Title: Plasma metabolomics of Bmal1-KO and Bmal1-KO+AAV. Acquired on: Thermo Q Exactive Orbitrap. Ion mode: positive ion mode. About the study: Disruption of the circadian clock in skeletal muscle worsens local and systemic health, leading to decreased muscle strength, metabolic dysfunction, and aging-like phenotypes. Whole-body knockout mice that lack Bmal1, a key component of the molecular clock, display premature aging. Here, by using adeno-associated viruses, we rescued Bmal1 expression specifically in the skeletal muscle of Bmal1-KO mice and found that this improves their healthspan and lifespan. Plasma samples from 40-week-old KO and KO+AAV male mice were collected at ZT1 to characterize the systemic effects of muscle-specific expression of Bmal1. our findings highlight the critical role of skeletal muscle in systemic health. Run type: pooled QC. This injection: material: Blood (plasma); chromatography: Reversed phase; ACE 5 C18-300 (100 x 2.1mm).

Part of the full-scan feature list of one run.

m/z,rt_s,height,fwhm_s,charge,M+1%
159.138,17,1.9e5,31,-,-
191.104,17,7.4e4,28,-,-
225.148,17,4.8e4,32,-,-
257.146,17,4.7e4,27,-,-
177.089,17,4.2e4,30,-,-
201.184,17,4.0e4,27,-,-
162.967,17,2.2e5,29,-,-
179.106,17,1.3e5,116,-,-
119.034,17,9.6e4,31,-,-
223.169,17,7.3e4,36,-,-
252.158,17,3.3e4,31,-,-
158.972,18,7.4e4,3,-,-
223.063,19,1.4e5,32,-,-
138.135,19,3.3e4,27,-,-
236.172,19,3.3e4,28,-,-
181.950,19,4.5e4,23,-,-
187.169,19,3.3e4,28,-,-
213.922,19,5.9e4,23,-,-
357.066,19,4.2e4,30,-,-
81.045,19,3.5e4,31,-,-
152.114,19,3.3e4,30,-,-
73.065,20,2.4e5,34,-,-
151.148,20,4.7e4,31,-,-
213.221,20,4.5e4,30,-,-
204.966,20,4.5e4,31,-,-
215.200,20,4.3e4,30,-,-
142.958,20,4.2e4,4,-,-
329.004,21,5.1e4,35,-,-
83.022,21,2.9e5,26,-,-
158.040,22,6.6e4,28,-,-
115.095,24,4.2e4,32,-,-
205.195,25,4.3e4,31,-,-
98.984,27,8.4e4,33,-,-
136.953,28,3.5e4,20,-,-
90.020,29,4.2e4,26,-,-
167.977,30,3.7e4,29,-,-
130.016,31,1.7e5,24,-,-
224.127,32,3.5e4,31,-,-
170.096,34,3.5e4,28,-,-
147.023,35,8.9e4,4,-,-
85.010,35,4.1e4,2,-,-
207.985,35,3.1e5,3,-,-
116.976,35,2.9e5,2,-,-
172.018,35,2.2e5,2,-,-
250.955,35,2.0e5,2,-,-
179.990,35,1.8e5,3,-,-
121.007,35,1.8e5,3,-,-
181.010,35,1.8e5,2,-,-
144.023,35,1.7e5,2,-,-
194.965,35,1.4e5,2,-,-
139.029,35,1.3e5,2,-,-
165.033,35,1.1e5,3,-,-
124.019,35,1.1e5,2,-,-
246.052,35,1.0e5,4,-,-
225.995,35,9.9e4,2,-,-
137.039,35,9.8e4,2,-,-
171.034,35,9.3e4,2,-,-
272.942,35,9.1e4,2,-,-
237.184,35,8.3e4,34,-,-
174.033,35,7.8e4,2,-,-
162.034,35,7.5e4,2,-,-
251.913,35,7.0e4,2,-,-
167.024,35,6.8e4,2,-,-
185.968,35,6.8e4,3,-,-
161.002,35,6.6e4,2,-,-
121.021,35,5.8e4,3,-,-
217.158,35,5.2e4,32,-,-
223.919,35,5.2e4,2,-,-
131.005,35,5.1e4,2,-,-
205.028,35,4.9e4,2,-,-
300.936,35,4.6e4,2,-,-
199.000,35,4.3e4,2,-,-
189.006,35,4.2e4,2,-,-
166.028,35,4.1e4,1,-,-
194.042,35,3.9e4,2,-,-
166.958,35,3.9e4,1,-,-
199.132,35,3.5e4,31,-,-
163.111,35,3.9e5,31,-,-
179.012,35,2.6e5,2,-,-
234.951,35,1.8e5,3,-,-
149.013,35,1.6e5,2,-,-
212.963,35,1.5e5,3,-,-
202.979,35,1.3e5,2,-,-
193.028,35,1.2e5,2,-,-
149.002,35,1.2e5,2,-,-
209.005,35,9.7e4,2,-,-
161.096,35,9.6e4,35,-,-
204.026,35,8.7e4,2,-,-
138.034,35,8.2e4,2,-,-
139.018,35,7.4e4,3,-,-
199.029,35,6.7e4,2,-,-
235.075,35,6.6e4,2,-,-
392.286,35,6.3e4,36,-,-
171.026,35,6.3e4,2,-,-
181.050,35,6.2e4,3,-,-
71.086,35,5.1e4,34,-,-
207.080,35,4.9e4,2,-,-
99.012,35,4.4e4,2,-,-
328.944,35,4.4e4,1,-,-
156.974,35,3.1e5,3,-,-
